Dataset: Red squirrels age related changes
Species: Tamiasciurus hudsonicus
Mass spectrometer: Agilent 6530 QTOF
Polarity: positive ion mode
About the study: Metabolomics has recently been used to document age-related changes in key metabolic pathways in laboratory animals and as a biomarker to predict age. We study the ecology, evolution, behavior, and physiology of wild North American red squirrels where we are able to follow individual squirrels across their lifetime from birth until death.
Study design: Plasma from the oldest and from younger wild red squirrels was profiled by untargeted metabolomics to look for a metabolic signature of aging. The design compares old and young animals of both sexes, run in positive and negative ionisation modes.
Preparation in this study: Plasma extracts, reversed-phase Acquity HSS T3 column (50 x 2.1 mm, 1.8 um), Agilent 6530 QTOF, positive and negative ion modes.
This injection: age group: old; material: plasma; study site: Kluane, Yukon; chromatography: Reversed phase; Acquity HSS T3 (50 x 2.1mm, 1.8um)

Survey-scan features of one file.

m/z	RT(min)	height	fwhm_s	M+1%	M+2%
223.071	0.64	1.3e4	2	-	-
175.036	0.64	1.3e4	2	-	-
136.027	0.65	1.7e4	2	-	-
181.009	0.65	1.3e4	3	-	-
183.065	0.65	7.0e3	2	-	-
114.046	0.65	6.6e3	3	-	-
145.028	0.65	5.3e3	3	-	-
127.018	0.65	3.8e3	3	-	-
85.010	0.65	3.1e3	3	-	-
598.923	0.65	2.9e3	2	-	-
165.054	0.65	2.7e3	2	-	-
150.054	0.66	1.6e4	3	-	-
496.158	0.66	1.3e4	3	25	-
90.036	0.66	1.2e4	3	-	-
481.005	0.66	1.1e4	3	-	-
254.052	0.66	8.5e3	3	-	-
483.004	0.66	7.0e3	3	-	-
129.044	0.66	6.1e3	2	-	-
325.091	0.66	5.8e3	3	-	-
540.963	0.66	5.5e3	3	-	-
385.122	0.66	5.5e3	2	-	-
538.966	0.66	5.4e3	3	-	-
172.037	0.66	3.3e3	3	-	-
163.039	0.66	3.1e3	2	-	-
381.059	0.67	1.4e4	3	-	-
217.046	0.67	1.4e4	3	-	-
134.061	0.67	1.3e4	3	-	-
765.169	0.67	6.3e3	3	31	-
823.132	0.67	3.7e3	3	-	-
756.239	0.68	5.8e3	2	-	-
927.230	0.68	3.4e3	3	-	-
869.269	0.68	2.8e3	3	-	-
689.196	0.68	2.8e3	3	-	-
205.066	0.70	1.1e4	5	-	-
170.075	0.70	7.3e3	3	-	-
261.010	0.70	7.2e3	6	-	-
383.115	0.70	6.7e3	5	-	-
80.947	0.71	9.9e3	6	-	-
219.027	0.71	6.5e3	6	-	-
220.010	0.71	4.0e3	4	-	-
76.075	0.72	1.7e4	4	6	-
132.986	0.72	1.3e4	4	-	-
190.992	0.72	1.1e4	4	-	-
254.108	0.72	9.9e3	4	-	-
212.974	0.72	2.9e3	3	-	-
65.005	0.72	2.6e3	4	-	-
249.155	0.73	1.1e4	5	15	-
119.016	0.73	9.2e3	4	-	-
191.033	0.73	5.5e3	4	-	-
95.010	0.73	4.3e3	5	-	-
263.012	0.73	3.2e3	6	-	-
290.133	0.73	7.5e3	7	-	-
82.944	0.73	3.4e3	6	-	-
312.115	0.74	2.8e3	3	-	-
236.997	0.75	8.2e3	4	-	-
156.072	0.77	3.6e3	7	-	-
125.986	0.80	3.3e3	6	-	-
148.982	0.80	3.0e3	6	-	-
193.155	0.81	7.4e3	3	-	-
157.010	0.81	3.0e3	9	-	-
286.121	0.85	6.7e3	4	-	-
219.021	0.85	3.6e3	13	-	-
191.103	0.86	5.1e3	5	-	-
155.039	0.88	2.6e3	7	-	-
254.122	0.88	1.5e4	5	-	-
55.055	0.88	1.5e4	6	-	-
162.054	0.88	5.9e3	5	-	-
219.097	0.89	6.2e3	6	-	-
166.084	0.89	4.0e3	4	-	-
289.213	0.90	4.2e3	5	-	-
174.037	0.90	3.7e3	2	-	-
347.096	0.90	3.2e3	6	-	-
217.066	0.90	3.0e3	5	-	-
170.079	0.92	4.2e3	8	-	-
84.045	0.93	1.2e4	5	-	-
189.124	0.93	7.7e3	5	-	-
74.024	0.93	8.9e3	5	-	-
267.060	0.93	5.2e3	5	-	-
149.100	0.93	4.0e3	12	-	-
245.077	0.93	3.6e3	9	-	-
229.086	0.94	4.4e3	3	22	-
266.123	0.96	5.9e3	5	-	-
173.042	0.96	5.0e3	6	-	-
181.004	0.96	3.2e3	6	-	-
204.064	0.97	1.6e4	7	-	-
175.003	0.97	1.5e4	23	-	-
187.059	0.98	8.0e3	5	-	-
123.046	0.98	5.8e3	6	-	-
63.045	0.98	3.8e3	5	-	-
158.117	0.98	2.9e3	5	-	-
145.041	0.98	2.8e3	16	-	-
101.060	0.98	2.6e3	4	-	-
205.033	0.98	1.2e4	13	-	-
166.061	0.98	7.7e3	9	-	-
110.014	0.98	4.6e3	13	-	-
56.051	0.98	3.9e3	6	-	-
102.056	0.98	3.4e3	9	-	-
305.208	0.99	7.2e3	4	15	-
286.098	0.99	5.7e3	6	-	-
91.040	0.99	5.1e3	11	-	-
233.983	1.00	8.8e3	12	-	-
231.100	1.00	4.1e3	6	21	-
185.986	1.01	3.2e3	13	-	-
73.029	1.01	2.8e3	7	-	-
119.021	1.02	7.7e3	4	-	-
95.012	1.02	5.3e3	6	-	-
168.099	1.02	4.8e3	8	-	-
157.047	1.02	4.5e3	8	-	-
233.012	1.02	4.3e3	5	-	-
65.006	1.02	3.3e3	6	-	-
148.110	1.03	8.5e3	4	-	-
161.015	1.03	2.6e3	7	-	-
215.017	1.04	1.3e4	5	-	-
128.108	1.04	8.5e3	8	-	-
145.034	1.08	4.5e3	9	-	-
143.032	1.08	3.6e3	10	-	-
273.085	1.10	8.9e3	8	-	-
147.004	1.10	2.8e3	6	-	-
194.082	1.11	2.7e3	8	28	-
125.023	1.12	5.9e3	5	-	-
197.987	1.12	2.7e3	5	-	-
202.593	1.13	3.3e3	8	-	-
404.177	1.13	1.4e4	7	25	10
140.068	1.13	6.4e3	18	-	-
132.080	1.14	4.0e3	16	-	-
143.036	1.15	4.4e3	6	-	-
172.043	1.16	9.2e3	7	-	-
121.051	1.18	1.3e4	106	-	-
427.111	1.19	1.2e4	8	22	5
152.035	1.22	1.3e4	6	-	-
84.047	1.22	7.0e3	6	-	-
298.085	1.23	3.3e3	9	-	-
124.098	1.24	2.6e3	8	-	-
107.073	1.25	5.0e3	9	-	-
233.114	1.25	3.4e3	7	-	-
191.025	1.25	2.6e3	9	-	-
233.112	1.26	3.8e3	4	17	-
148.099	1.28	8.3e3	15	-	-
132.076	1.28	4.4e3	5	-	-
229.155	1.29	9.5e3	26	-	-
88.040	1.29	8.1e3	9	-	-
116.106	1.30	5.0e3	10	-	-
197.987	1.30	3.9e3	4	-	-
125.021	1.31	5.8e3	6	-	-
162.111	1.31	3.1e3	13	-	-
123.044	1.34	9.7e3	5	10	-
119.048	1.34	4.6e3	7	-	-
147.113	1.34	2.7e3	13	-	-
307.045	1.34	1.5e4	10	-	-
450.162	1.34	6.4e3	6	26	6
147.043	1.34	6.2e3	7	-	-
188.127	1.34	4.4e3	11	-	-
472.144	1.34	3.0e3	5	34	-
575.126	1.36	6.4e3	25	29	-
561.155	1.36	3.5e3	7	-	-
200.127	1.36	2.7e3	19	-	-
233.012	1.37	3.5e3	5	-	-
158.003	1.37	2.8e3	20	-	-
221.093	1.38	2.6e3	8	-	-
113.035	1.39	1.4e4	5	-	-
267.059	1.39	6.2e3	6	18	-
245.078	1.39	5.4e3	3	19	-
276.100	1.41	1.7e4	11	14	-
298.083	1.42	7.6e3	7	-	-
127.037	1.45	7.3e3	10	-	-
233.060	1.45	3.0e3	9	-	-
247.050	1.46	2.6e3	12	-	-
241.154	1.47	2.8e3	22	-	-
189.007	1.47	2.7e3	14	-	-
149.018	1.47	2.6e3	10	-	-
144.101	1.48	5.8e3	11	-	-
314.124	1.49	5.7e3	5	15	-
69.070	1.50	6.4e3	10	-	-
147.076	1.50	3.8e3	12	-	-
307.045	1.54	1.3e4	14	-	-
176.069	1.54	4.1e3	3	-	-
188.128	1.54	3.0e3	7	-	-
408.150	1.57	3.8e3	16	-	-
340.197	1.61	7.3e3	6	20	-
278.123	1.63	3.1e3	5	-	-
164.074	1.69	9.6e3	6	-	-
129.064	1.69	2.6e3	5	-	-
211.060	1.70	2.6e3	4	-	-
228.085	1.71	2.7e3	6	-	-
126.041	1.71	2.6e3	6	-	-
215.028	1.72	2.8e3	7	-	-
130.073	1.73	5.5e3	8	-	-
105.529	1.73	3.8e3	6	-	-
231.001	1.73	2.6e3	5	-	-
175.048	1.74	1.1e4	12	12	-
186.112	1.79	4.5e3	11	-	-
160.076	1.81	1.7e4	8	13	-
231.084	1.81	1.5e4	9	-	-
177.102	1.81	1.4e4	9	-	-
262.166	1.81	9.5e3	6	-	-
268.104	1.82	1.2e4	9	-	-
499.166	1.82	6.8e3	7	25	10
221.092	1.83	9.1e3	9	17	32
203.082	1.83	4.7e3	4	-	-
154.062	1.84	5.3e3	7	-	-
